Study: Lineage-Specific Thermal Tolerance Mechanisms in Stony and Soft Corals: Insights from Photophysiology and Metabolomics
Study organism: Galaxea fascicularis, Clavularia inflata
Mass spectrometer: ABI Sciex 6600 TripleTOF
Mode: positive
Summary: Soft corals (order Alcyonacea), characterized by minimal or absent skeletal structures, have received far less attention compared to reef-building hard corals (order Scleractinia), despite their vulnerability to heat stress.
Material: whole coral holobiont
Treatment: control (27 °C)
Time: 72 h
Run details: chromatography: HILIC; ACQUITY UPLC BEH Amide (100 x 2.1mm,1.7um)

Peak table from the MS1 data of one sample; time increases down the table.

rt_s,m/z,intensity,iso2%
196,480.309,4.4e6,-
196,300.192,3.9e6,-
196,312.217,2.6e6,-
196,266.211,2.5e6,-
196,289.158,1.9e6,-
196,339.289,1.5e6,-
196,123.067,1.5e6,-
196,319.114,1.3e6,-
197,410.290,2.7e6,-
197,365.194,1.9e6,-
197,538.263,1.6e6,-
198,561.861,2.6e6,-
198,550.336,1.4e6,-
198,182.027,1.0e6,-
198,112.051,7.0e6,-
198,277.139,3.3e6,-
198,490.328,2.2e6,-
198,425.303,1.7e6,-
198,527.282,1.2e6,-
198,506.292,1.0e6,-
199,400.306,2.8e6,-
199,402.322,2.7e6,-
199,132.102,2.4e6,-
199,600.411,2.0e6,-
200,219.098,1.0e7,-
200,427.390,8.4e6,-
200,174.124,5.1e6,-
200,454.330,4.0e6,11
200,349.285,3.0e6,-
200,673.528,2.0e6,-
200,413.236,1.8e6,-
200,548.504,1.4e6,-
200,214.166,9.4e6,-
200,112.087,8.1e6,-
200,178.134,8.0e6,-
200,594.364,6.2e6,8
200,141.102,3.1e6,-
200,70.065,2.8e6,-
200,415.157,2.1e6,-
200,155.129,1.3e6,-
200,114.103,1.2e6,-
201,659.513,6.1e6,-
201,534.488,4.7e6,-
201,413.374,4.6e6,-
201,188.128,2.0e6,-
201,641.503,1.4e6,-
201,516.478,1.3e6,-
201,440.314,1.2e6,-
202,115.123,1.4e6,-
202,288.217,4.6e6,-
202,347.183,3.8e6,-
202,418.182,3.0e6,-
202,74.097,2.9e6,-
202,100.051,2.9e6,-
202,299.160,2.4e6,-
202,201.087,2.2e6,-
203,399.358,1.4e7,-
203,266.069,1.2e6,-
204,388.306,7.7e6,-
204,386.290,6.8e6,-
204,297.185,3.9e6,-
204,195.135,3.1e6,-
204,315.195,1.4e6,-
204,224.040,1.0e6,-
204,174.149,6.8e6,-
204,88.112,4.7e6,-
204,398.290,2.8e6,-
204,592.348,1.5e6,-
204,482.324,1.3e6,-
205,968.659,3.7e6,19
205,120.056,2.0e6,-
205,513.267,1.5e6,-
205,481.340,1.2e6,-
205,347.145,1.8e6,-
205,436.215,1.3e6,-
205,954.644,1.2e6,-
205,604.346,1.1e6,-
206,384.275,4.9e6,-
206,940.628,2.0e6,-
206,647.256,1.4e6,-
206,633.241,1.4e6,-
206,464.166,1.2e6,-
206,382.259,1.2e6,-
207,124.087,1.1e7,-
207,434.339,9.0e6,-
207,286.201,4.6e6,-
207,790.314,4.1e6,-
207,256.166,3.7e6,-
207,384.177,3.0e6,-
207,400.172,2.3e6,-
207,433.182,2.1e6,-
207,452.350,1.7e6,-
207,447.198,1.5e6,-
207,415.282,1.5e6,-
207,535.204,1.4e6,-
207,437.153,1.4e6,-
207,674.268,1.3e6,-
207,351.119,1.3e6,-
207,410.233,1.0e6,-
207,232.039,1.0e6,-
